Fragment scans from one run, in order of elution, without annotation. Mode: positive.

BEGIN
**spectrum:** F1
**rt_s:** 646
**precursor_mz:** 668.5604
#m/z|Intensität
283.250|0.14
283.267|1.00
284.263|0.10
311.281|0.09
311.299|0.51
312.297|0.18
END

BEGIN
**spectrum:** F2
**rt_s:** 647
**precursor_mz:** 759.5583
#m/z|Intensität
157.083|0.17
166.095|0.18
195.109|0.19
202.886|0.21
239.225|0.29
266.213|0.40
294.212|0.20
377.238|0.23
397.380|0.22
431.428|0.21
481.388|0.16
489.363|1.00
490.364|0.24
503.371|0.58
504.377|0.39
505.407|0.16
506.363|0.44
507.397|0.16
524.567|0.26
531.401|0.17
532.475|0.23
547.739|0.25
553.620|0.19
565.502|0.28
565.564|0.29
573.996|0.19
579.533|0.16
580.542|0.77
587.483|0.18
587.505|0.50
588.507|0.34
601.499|0.23
618.667|0.21
647.284|0.19
691.270|0.24
END

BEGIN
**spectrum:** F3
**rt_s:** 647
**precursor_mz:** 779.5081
#m/z|Intensität
311.309|0.27
325.114|0.14
339.257|0.12
382.327|0.12
384.458|0.19
413.961|0.11
421.221|0.12
425.305|0.15
462.383|0.18
471.282|0.11
481.382|0.13
497.290|0.11
497.307|0.22
498.290|0.12
498.322|0.21
498.345|0.12
503.116|0.16
523.322|1.00
523.363|0.19
524.318|0.21
524.336|0.51
541.321|0.13
563.987|0.11
581.420|0.12
588.314|0.11
595.437|0.10
603.461|0.13
613.500|0.20
618.520|0.10
648.480|0.13
693.515|0.12
706.547|0.10
713.570|0.12
741.371|0.10
772.932|0.16
779.516|0.17
END

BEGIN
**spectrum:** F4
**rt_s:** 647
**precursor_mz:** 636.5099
#m/z|Intensität
283.270|1.00
396.165|0.54
END

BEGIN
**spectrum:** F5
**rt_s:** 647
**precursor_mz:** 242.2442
#m/z|Intensität
158.971|0.63
175.928|0.70
178.009|0.49
186.121|0.44
186.222|0.42
187.217|1.00
190.127|0.44
195.198|0.42
200.117|0.53
200.199|0.95
202.065|0.42
216.141|0.58
END

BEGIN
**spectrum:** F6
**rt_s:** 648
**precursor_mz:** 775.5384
#m/z|Intensität
218.874|0.41
237.156|0.30
269.250|0.26
281.253|0.49
291.236|0.36
293.214|0.41
297.283|0.40
376.217|0.27
393.190|0.27
393.232|0.43
393.957|1.00
419.314|0.37
423.338|0.39
435.278|0.34
453.375|0.26
459.286|0.33
459.382|0.27
506.414|0.29
518.404|0.54
520.365|0.56
523.288|0.37
532.414|0.29
537.479|0.34
539.482|0.34
546.412|0.53
547.368|0.44
609.448|0.56
632.506|0.29
645.237|0.37
675.503|0.27
677.521|0.30
707.515|0.27
735.564|0.70
770.018|0.30
773.490|0.31
775.543|0.27
END

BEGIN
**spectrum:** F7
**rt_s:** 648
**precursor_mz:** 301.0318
#m/z|Intensität
192.068|0.50
193.038|0.64
212.243|0.43
218.179|1.00
260.058|0.45
260.093|0.41
263.121|0.41
282.280|0.48
END

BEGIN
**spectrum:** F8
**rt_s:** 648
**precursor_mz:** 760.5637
#m/z|Intensität
153.057|0.68
179.179|0.51
181.079|1.00
181.092|0.68
211.197|0.36
213.063|0.39
242.211|0.37
253.078|0.41
313.285|0.36
391.280|0.69
410.937|0.56
419.328|0.53
447.303|0.39
451.235|0.59
453.362|0.36
459.750|0.63
467.358|0.47
475.327|0.44
475.347|0.71
476.330|0.42
481.364|0.34
481.382|0.41
489.378|0.42
503.372|0.69
504.401|0.51
505.385|0.88
531.416|0.41
563.944|0.34
573.490|0.37
579.550|0.69
581.951|0.36
595.451|0.51
600.924|0.37
629.513|0.37
709.157|0.49
746.822|0.47
END

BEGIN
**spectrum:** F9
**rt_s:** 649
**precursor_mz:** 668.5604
#m/z|Intensität
283.264|1.00
284.262|0.17
284.275|0.07
311.298|0.86
312.294|0.22
314.105|0.05
END

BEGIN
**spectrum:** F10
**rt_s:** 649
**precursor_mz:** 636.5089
#m/z|Intensität
283.268|0.98
311.299|1.00
312.319|0.56
349.886|0.46
466.373|0.61
END

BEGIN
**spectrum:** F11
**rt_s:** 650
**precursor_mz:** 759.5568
#m/z|Intensität
181.088|0.21
195.102|0.25
265.183|0.11
295.105|0.24
310.176|0.14
341.409|0.12
383.322|0.12
386.182|0.14
399.951|0.14
417.378|0.11
427.371|0.14
432.305|0.12
449.367|0.11
467.383|0.17
475.353|0.24
476.339|0.25
481.411|0.14
489.357|0.48
500.967|0.18
503.371|1.00
504.366|0.17
505.380|0.16
511.317|0.12
550.904|0.17
550.959|0.17
561.222|0.13
579.526|0.13
580.551|0.36
589.453|0.12
589.514|0.14
601.500|0.12
602.523|0.33
615.535|0.14
629.523|0.15
631.507|0.12
720.393|0.12
END

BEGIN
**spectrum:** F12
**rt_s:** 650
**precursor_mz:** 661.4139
#m/z|Intensität
153.046|0.08
181.081|0.10
195.102|0.22
279.161|0.10
281.238|0.09
283.262|0.12
351.186|0.16
361.302|0.14
363.877|0.11
377.195|0.10
383.243|0.09
393.194|0.12
405.200|0.09
405.221|0.34
407.226|0.10
435.275|0.11
453.353|0.09
468.387|0.09
479.328|0.08
488.821|0.11
488.926|0.10
489.332|0.25
489.362|1.00
489.396|0.18
490.373|0.10
490.383|0.25
493.669|0.12
508.159|0.08
518.535|0.08
560.202|0.10
583.976|0.10
617.488|0.12
621.519|0.19
END

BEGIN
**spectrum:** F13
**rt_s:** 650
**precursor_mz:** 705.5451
#m/z|Intensität
246.001|0.21
268.227|0.29
291.141|0.24
311.304|0.22
361.311|0.22
375.174|0.22
391.327|0.24
394.307|0.25
409.195|0.37
433.282|0.21
434.300|0.28
435.298|0.29
447.322|0.32
448.314|0.22
449.333|0.22
462.366|0.28
468.057|0.24
478.478|0.32
496.284|0.22
510.468|0.34
518.311|0.61
519.405|0.37
545.602|0.25
552.520|1.00
578.279|0.38
587.428|0.22
602.698|0.32
605.494|0.29
643.977|0.52
645.577|0.25
646.627|0.23
659.527|0.30
661.436|0.22
668.596|0.34
668.618|0.36
669.607|0.23
END

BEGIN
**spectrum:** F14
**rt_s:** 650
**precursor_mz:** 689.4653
#m/z|Intensität
267.099|0.24
305.212|0.25
309.201|0.23
309.274|0.70
350.234|0.23
375.336|0.25
380.087|0.35
383.175|0.24
389.314|0.29
410.248|0.48
411.117|0.27
417.378|0.38
426.336|0.23
435.420|0.24
442.944|1.00
446.424|0.27
453.155|0.23
463.239|0.24
475.269|0.24
485.092|0.23
518.370|0.23
523.219|0.25
538.498|0.68
544.513|0.25
560.063|0.25
577.419|0.28
602.486|0.23
611.530|0.24
648.463|0.23
663.752|0.30
670.621|0.51
685.742|0.41
END

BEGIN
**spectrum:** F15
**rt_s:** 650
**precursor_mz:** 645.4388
#m/z|Intensität
183.986|0.64
222.885|0.50
237.102|0.69
250.110|0.50
269.261|0.50
283.258|1.00
296.161|0.50
307.182|0.56
339.165|0.64
353.270|0.61
375.322|0.50
377.208|0.50
419.288|0.78
478.514|0.81
488.693|0.50
518.289|0.64
518.402|0.92
518.437|0.56
520.565|0.69
523.307|0.53
525.659|0.53
571.407|0.53
575.350|0.56
576.464|0.58
608.499|0.53
630.549|0.50
END

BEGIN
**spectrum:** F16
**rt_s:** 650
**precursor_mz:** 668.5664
#m/z|Intensität
283.263|0.82
284.253|0.04
284.268|0.07
311.292|1.00
312.297|0.14
END

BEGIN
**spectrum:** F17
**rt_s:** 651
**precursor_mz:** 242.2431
#m/z|Intensität
182.141|0.51
201.046|0.37
201.211|0.41
201.987|1.00
203.027|0.39
204.058|0.37
224.170|0.41
224.218|0.49
END

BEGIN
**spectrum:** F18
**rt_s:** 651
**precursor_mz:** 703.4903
#m/z|Intensität
166.062|0.38
243.286|0.28
279.185|0.28
309.163|0.28
320.221|0.32
323.187|0.31
335.235|0.55
414.096|0.31
415.288|0.62
445.299|0.34
447.301|1.00
448.330|0.83
454.495|0.32
456.272|0.37
459.400|0.51
461.326|0.49
477.313|0.29
485.736|0.60
504.460|0.31
504.545|0.46
551.502|0.32
551.519|0.31
553.335|0.29
573.475|0.78
574.494|0.31
606.436|0.31
640.531|0.31
662.520|0.32
668.593|0.60
692.186|0.48
END

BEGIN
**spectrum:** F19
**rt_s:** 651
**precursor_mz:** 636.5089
#m/z|Intensität
283.267|1.00
284.254|0.72
311.295|0.77
311.305|0.70
347.271|0.48
597.549|0.81
607.584|0.60
END

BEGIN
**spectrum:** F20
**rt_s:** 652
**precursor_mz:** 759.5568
#m/z|Intensität
171.137|0.20
178.101|0.29
195.104|0.41
209.118|0.22
211.112|0.30
258.204|0.23
269.265|0.24
367.279|0.26
407.224|0.24
439.359|0.23
447.308|0.43
447.352|0.21
453.369|0.24
461.293|0.24
461.317|0.24
476.329|0.24
483.311|0.37
489.362|0.43
490.371|0.24
505.409|0.51
517.264|0.43
518.366|0.21
518.405|0.31
560.517|0.23
565.514|1.00
577.448|0.20
587.502|0.22
593.772|0.24
601.508|0.26
611.813|0.20
644.284|0.30
693.160|0.31
717.500|0.22
717.563|0.29
719.588|0.20
759.564|0.72
END

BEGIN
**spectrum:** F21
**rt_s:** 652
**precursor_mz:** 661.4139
#m/z|Intensität
151.147|0.08
230.253|0.10
255.235|0.10
264.261|0.07
267.294|0.10
309.285|0.09
320.156|0.10
349.194|0.09
352.117|0.07
392.387|0.08
405.229|0.27
405.244|0.16
406.233|0.07
407.253|0.07
419.273|0.07
445.064|0.07
456.289|0.14
467.933|0.13
489.350|1.00
489.376|0.20
490.373|0.18
503.376|0.09
510.500|0.29
513.286|0.09
517.298|0.16
522.434|0.08
531.452|0.07
586.374|0.23
589.320|0.09
589.470|0.12
625.058|0.10
642.628|0.13
661.412|0.07
END

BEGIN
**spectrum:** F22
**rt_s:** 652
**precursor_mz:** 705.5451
#m/z|Intensität
152.048|0.39
223.078|0.66
238.138|0.34
241.201|0.86
255.240|0.43
271.119|0.64
295.166|0.36
307.250|0.34
340.693|0.34
350.243|0.34
377.272|0.36
391.294|0.36
394.298|0.34
420.346|0.62
426.365|0.43
447.325|0.80
449.243|0.37
455.087|0.34
457.330|0.43
463.378|0.68
469.374|0.55
517.392|0.36
534.445|0.45
543.501|0.39
546.309|0.39
553.531|0.43
560.854|1.00
576.463|0.46
582.320|0.46
632.412|0.45
634.527|0.62
648.562|0.64
668.615|0.36
669.576|0.71
669.617|0.73
686.544|0.36
END

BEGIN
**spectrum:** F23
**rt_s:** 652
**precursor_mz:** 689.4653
#m/z|Intensität
207.103|0.44
239.228|0.46
252.165|0.37
282.128|0.42
298.291|0.94
308.308|0.42
311.297|0.46
339.332|0.40
343.019|0.48
383.308|0.50
407.361|0.92
419.311|0.40
429.427|0.42
466.383|0.44
516.377|0.40
518.378|0.40
523.473|0.98
537.532|0.37
552.530|0.44
563.984|0.48
573.497|0.40
618.522|0.60
631.543|0.37
633.401|0.46
649.940|0.90
674.475|0.44
689.463|1.00
END

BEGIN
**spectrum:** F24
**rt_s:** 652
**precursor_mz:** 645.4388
#m/z|Intensität
197.086|0.45
236.090|0.43
308.092|0.51
336.820|0.47
375.293|0.45
385.210|0.43
390.294|1.00
428.297|0.40
467.288|0.98
515.332|0.40
518.398|0.38
545.977|0.38
547.458|0.70
562.852|0.62
583.420|0.64
609.462|0.43
609.849|0.96
627.519|0.38
629.439|0.40
636.098|0.38
637.562|0.40
643.299|0.38
645.439|0.91
END

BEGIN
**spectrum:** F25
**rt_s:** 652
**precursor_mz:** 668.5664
#m/z|Intensität
283.266|1.00
284.263|0.10
284.276|0.04
311.298|0.64
312.304|0.08
349.177|0.05
END

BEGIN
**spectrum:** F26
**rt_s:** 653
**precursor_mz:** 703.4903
#m/z|Intensität
191.144|0.41
231.024|0.29
239.234|0.32
265.209|0.61
294.215|0.42
371.166|0.29
391.271|0.30
405.300|0.42
419.287|0.55
425.333|0.33
433.365|0.32
435.312|0.29
447.319|0.96
448.309|0.88
449.306|0.62
458.769|0.29
461.333|0.64
477.290|0.35
489.350|0.33
499.284|0.38
505.313|0.29
532.443|0.35
533.426|0.32
551.510|0.32
573.466|0.35
573.487|0.38
587.721|0.36
618.410|0.42
620.613|0.68
668.594|1.00
679.495|0.32
END

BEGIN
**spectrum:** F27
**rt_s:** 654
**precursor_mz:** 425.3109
#m/z|Intensität
153.089|0.10
163.153|0.11
215.139|0.08
238.123|0.10
279.112|0.08
296.962|0.08
307.256|0.12
309.282|1.00
310.267|0.17
311.307|0.10
321.298|0.08
355.276|0.08
385.183|0.10
419.291|0.09
419.930|0.10
END

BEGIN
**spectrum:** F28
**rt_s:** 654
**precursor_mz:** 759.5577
#m/z|Intensität
151.022|0.26
151.145|0.26
181.084|0.91
235.139|0.37
236.149|0.35
253.253|0.34
265.163|0.26
364.179|0.35
388.255|0.35
451.883|0.26
460.074|0.35
465.400|0.27
471.345|0.41
473.333|0.37
475.342|0.47
476.343|0.76
489.333|1.00
489.348|0.27
492.371|0.31
503.349|0.40
503.361|0.79
503.381|0.68
504.361|0.56
509.427|0.30
517.383|0.30
517.400|0.69
578.184|0.40
579.536|0.36
587.464|0.30
602.493|0.39
614.637|0.37
660.424|0.36
661.091|0.27
690.589|0.34
690.628|0.30
759.552|0.47
END

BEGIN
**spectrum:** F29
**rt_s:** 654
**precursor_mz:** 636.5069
#m/z|Intensität
267.291|0.29
283.252|0.25
283.269|1.00
311.299|0.77
353.127|0.26
494.068|0.28
497.186|0.23
579.412|0.27
599.560|0.26
605.025|0.28
END

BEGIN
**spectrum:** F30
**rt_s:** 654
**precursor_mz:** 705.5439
#m/z|Intensität
167.062|0.26
173.124|0.26
205.034|0.28
213.174|0.31
236.205|0.26
265.174|0.32
265.213|0.41
277.174|0.41
313.283|0.37
364.157|0.35
380.122|0.62
385.226|0.32
413.959|0.31
448.421|0.53
449.335|0.37
454.325|0.37
466.991|0.54
472.355|0.26
495.275|1.00
506.911|0.76
533.375|0.35
552.426|0.28
559.751|0.26
570.455|0.37
574.510|0.46
627.532|0.51
646.617|0.28
647.507|0.37
667.587|0.31
668.614|0.65
671.571|0.38
703.967|0.32
705.542|0.85
END

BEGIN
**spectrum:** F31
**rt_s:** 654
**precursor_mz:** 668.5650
#m/z|Intensität
283.266|1.00
284.268|0.14
284.281|0.16
311.295|0.86
312.289|0.11
668.557|0.09
END

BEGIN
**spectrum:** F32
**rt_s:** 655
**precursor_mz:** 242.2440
#m/z|Intensität
162.947|0.32
174.943|0.55
189.886|0.39
200.161|0.29
200.250|0.89
227.187|1.00
228.950|0.44
END

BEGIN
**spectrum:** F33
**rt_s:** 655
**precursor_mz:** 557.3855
#m/z|Intensität
151.036|0.83
181.109|0.51
267.236|0.54
270.971|0.51
273.060|0.51
276.962|0.54
303.118|0.57
353.729|0.51
386.305|0.66
393.185|0.63
413.131|0.54
421.149|0.51
421.328|0.54
458.975|0.60
471.316|1.00
471.347|0.60
483.330|0.51
498.408|0.51
539.381|0.74
557.388|0.58
END

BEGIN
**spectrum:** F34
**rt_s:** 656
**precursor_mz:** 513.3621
#m/z|Intensität
199.061|0.43
215.060|0.53
229.199|0.51
261.149|0.49
269.250|0.37
347.744|0.39
382.287|0.39
397.263|1.00
398.248|0.37
409.406|0.37
415.304|0.39
435.274|0.37
455.273|0.65
471.330|0.53
471.353|0.41
473.241|0.65
END

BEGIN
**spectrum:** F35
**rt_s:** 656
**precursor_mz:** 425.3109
#m/z|Intensität
175.073|0.17
185.128|0.14
186.137|0.14
205.047|0.15
240.989|0.41
248.127|0.14
254.110|0.14
263.063|0.25
273.004|0.14
299.293|0.14
305.238|0.16
308.146|0.16
309.274|1.00
309.292|0.33
310.282|0.98
311.285|0.29
325.210|0.23
336.193|0.14
365.195|0.18
367.244|0.15
385.186|0.33
397.257|0.17
415.848|0.15
END

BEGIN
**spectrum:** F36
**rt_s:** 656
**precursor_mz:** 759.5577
#m/z|Intensität
181.073|0.38
181.083|0.36
193.192|0.36
195.101|0.36
239.234|0.84
247.776|0.43
277.115|0.54
389.317|0.36
399.148|0.41
439.327|0.38
448.306|0.55
461.324|0.95
463.377|0.45
465.088|0.59
468.400|0.55
475.371|0.46
489.369|1.00
489.909|0.54
490.337|0.36
491.303|0.38
491.414|0.38
497.421|0.39
503.340|0.41
503.356|0.79
503.378|0.91
525.140|0.38
531.417|0.43
573.423|0.41
579.524|0.98
579.543|0.55
600.934|0.50
601.525|0.44
601.540|0.36
614.428|0.88
663.001|0.71
759.552|0.65
END

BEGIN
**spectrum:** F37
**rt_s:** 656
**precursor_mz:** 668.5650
#m/z|Intensität
283.251|0.25
283.265|0.74
284.252|0.05
284.264|0.14
285.270|0.05
311.297|1.00
312.303|0.14
668.568|0.13
END

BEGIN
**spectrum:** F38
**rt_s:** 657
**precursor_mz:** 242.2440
#m/z|Intensität
161.023|0.39
174.014|0.39
175.944|0.39
200.201|1.00
203.070|0.39
211.127|0.41
END

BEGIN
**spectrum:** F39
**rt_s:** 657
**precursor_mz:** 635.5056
#m/z|Intensität
407.756|1.00
473.316|0.96
END

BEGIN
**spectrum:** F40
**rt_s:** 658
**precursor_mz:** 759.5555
#m/z|Intensität
176.800|0.13
181.083|0.19
195.097|0.45
257.191|0.28
267.074|0.12
287.203|0.15
291.260|0.12
349.240|0.18
380.279|0.12
393.330|0.16
393.960|0.13
427.210|0.16
445.765|0.13
447.288|0.15
447.317|0.14
449.363|0.28
463.384|0.12
475.345|1.00
476.334|0.27
476.686|0.16
477.371|0.22
489.357|0.17
489.370|0.12
491.000|0.12
504.431|0.12
518.394|0.14
519.389|0.12
529.482|0.15
563.372|0.12
565.445|0.15
565.535|0.15
566.538|0.12
579.519|0.15
596.655|0.12
715.597|0.20
719.582|0.12
END

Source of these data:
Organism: Zostera marina
Study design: Eelgrass (Zostera marina) leaf surface and whole tissue metabolites were compared across extraction methods by LC-MS/MS to understand chemical defence against epiphytic yeasts. Surface extracts were obtained by C18 adsorption or isopropanol dipping, and whole leaf extracts by methanol extraction before and after surface removal.
Run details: material: leaf; method: UPLC-QTOF DDA MS/MS, 1 uL injection; extract: leaf surface, C18 solid-phase adsorption, methanol elution
Data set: Zostera 171106 CDWpeak 150-1200mz
Keywords: seagrass
